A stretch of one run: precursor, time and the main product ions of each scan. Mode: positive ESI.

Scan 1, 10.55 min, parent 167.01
strong (>30%): 124.0869
medium (5-30%): 84.9601 125.0709 125.0904
weak (<5%): 148.0865 165.1132

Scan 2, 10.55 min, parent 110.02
strong (>30%): 87.0044
medium (5-30%): 88.0046 79.0183 96.0096 97.0098 88.0235 56.9655
weak (<5%): 86.0068 77.9990 67.0549

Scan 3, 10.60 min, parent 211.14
strong (>30%): 168.0765
medium (5-30%): 211.1438 150.0659 86.0969 169.0803
weak (<5%): 70.0658

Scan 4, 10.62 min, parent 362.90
strong (>30%): 107.9670 361.1457
weak (<5%): 192.9437 157.0831

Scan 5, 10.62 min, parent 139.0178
strong (>30%): 98.9845 56.9655
medium (5-30%): 116.9657 81.0702 137.0457
weak (<5%): 95.0859 93.0703 97.9916 83.0496 100.0759 97.0652 74.0970 116.9948 116.0022

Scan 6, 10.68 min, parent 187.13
strong (>30%): 185.0781
medium (5-30%): 88.0220 187.1261 148.0865 143.0812
weak (<5%): 84.9601 101.0712 181.9505 83.0859 163.9395 109.1013 167.0552 165.9815 107.0605

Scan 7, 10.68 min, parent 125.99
strong (>30%): 124.0869
medium (5-30%): 84.9600
weak (<5%): 83.0608 84.0448 93.0207

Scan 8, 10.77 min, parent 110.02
strong (>30%): 87.0044
medium (5-30%): 97.0099 96.0096 88.0046 79.0183 88.0235 56.9655
weak (<5%): 86.0068 77.9991 69.0705 55.0550 67.0549 69.0452

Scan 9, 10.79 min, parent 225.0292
strong (>30%): 207.1851 137.9708 155.9822 160.9866 101.9501 185.0781 119.9604 178.9972
medium (5-30%): 125.0708 208.1884 177.9560 124.0869 131.9741 159.9688

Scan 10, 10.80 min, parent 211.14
strong (>30%): 168.0765
medium (5-30%): 211.1438 150.0659 86.0969 169.0804
weak (<5%): 70.0658

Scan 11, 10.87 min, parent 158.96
strong (>30%): 157.0832
medium (5-30%): 128.9507 135.9449
weak (<5%): 153.9554 55.9351 146.9611 128.0700 72.0451

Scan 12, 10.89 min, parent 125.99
strong (>30%): 124.0869
weak (<5%): 84.9601 84.0448 83.0609

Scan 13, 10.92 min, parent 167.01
strong (>30%): 124.0869
medium (5-30%): 84.9601 125.0708 125.0905
weak (<5%): 165.1132 148.0866

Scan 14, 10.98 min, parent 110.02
strong (>30%): 87.0044
medium (5-30%): 97.0097 88.0046 96.0096 88.0235 79.0184 56.9655
weak (<5%): 86.0068 77.9992 69.0453 69.0704 108.0811 67.0549 83.0496

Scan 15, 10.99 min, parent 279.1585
strong (>30%): 149.0230
medium (5-30%): 107.9669 150.0263 57.0706

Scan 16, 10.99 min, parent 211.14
strong (>30%): 168.0764
medium (5-30%): 211.1438 150.0659 86.0968 169.0803
weak (<5%): 70.0658

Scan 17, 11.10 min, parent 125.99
strong (>30%): 124.0869
weak (<5%): 83.0607 84.9601 84.0448

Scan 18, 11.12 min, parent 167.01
strong (>30%): 124.0869
medium (5-30%): 84.9602 125.0708 125.0905
weak (<5%): 148.0866 165.1134

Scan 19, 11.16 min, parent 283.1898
strong (>30%): 71.0498 69.0705 83.0860 97.1016 163.0750 265.1792 181.0857 95.0859 195.1373 89.0602 81.0704 57.0706 247.1689 55.0550

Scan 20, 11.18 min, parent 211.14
strong (>30%): 168.0764
medium (5-30%): 211.1437 150.0659 86.0969 169.0802
weak (<5%): 70.0657

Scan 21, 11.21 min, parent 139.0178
strong (>30%): 98.9845 56.9655
medium (5-30%): 116.9655 81.0703
weak (<5%): 137.0457 93.0703 116.9949 95.0859 83.0497 74.0969 137.1071

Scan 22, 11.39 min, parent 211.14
strong (>30%): 168.0764
medium (5-30%): 211.1439 150.0659 169.0803 86.0968

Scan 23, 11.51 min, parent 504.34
strong (>30%): 445.2675
medium (5-30%): 446.2708 107.9670 146.9813
weak (<5%): 249.8979 105.1103

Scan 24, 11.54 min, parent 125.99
strong (>30%): 124.0869
weak (<5%): 83.0609 84.0449 84.9603

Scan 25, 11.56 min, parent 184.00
strong (>30%): 143.0813 101.0712
medium (5-30%): 101.9502 113.9639 84.9599 98.9844 119.9603 125.0708 159.9692 127.0151
weak (<5%): 105.0335 137.9706 131.9741 160.9864

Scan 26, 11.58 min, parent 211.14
strong (>30%): 168.0764
medium (5-30%): 211.1438 150.0660 169.0803 86.0968
weak (<5%): 70.0657

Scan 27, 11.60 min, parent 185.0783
strong (>30%): 101.0712 185.0781 143.0812
medium (5-30%): 101.9499 84.9601 119.9603 88.0221 98.9842
weak (<5%): 125.0707 102.0745 113.9639

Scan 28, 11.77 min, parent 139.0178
strong (>30%): 98.9845
medium (5-30%): 56.9655
weak (<5%): 81.0703 137.0455 93.0703 95.0860 116.9950 116.9655 83.0496

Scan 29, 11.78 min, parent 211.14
strong (>30%): 168.0765
medium (5-30%): 150.0659 169.0802 86.0968
weak (<5%): 70.0657

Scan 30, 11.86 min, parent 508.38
strong (>30%): 184.0730
medium (5-30%): 124.9998 107.9671 508.3758 447.2735
weak (<5%): 185.0763

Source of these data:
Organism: Nostoc punctiforme
MS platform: Q Exactive
Preparation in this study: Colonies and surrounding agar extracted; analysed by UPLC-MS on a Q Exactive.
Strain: ATCC 29133 (PCC 73102)
Extract: colony and surrounding agar
Medium: BG110 agar (no nitrogen)
Genotype: wild type
Dataset: Nostoc punctiforme ATCC 29133
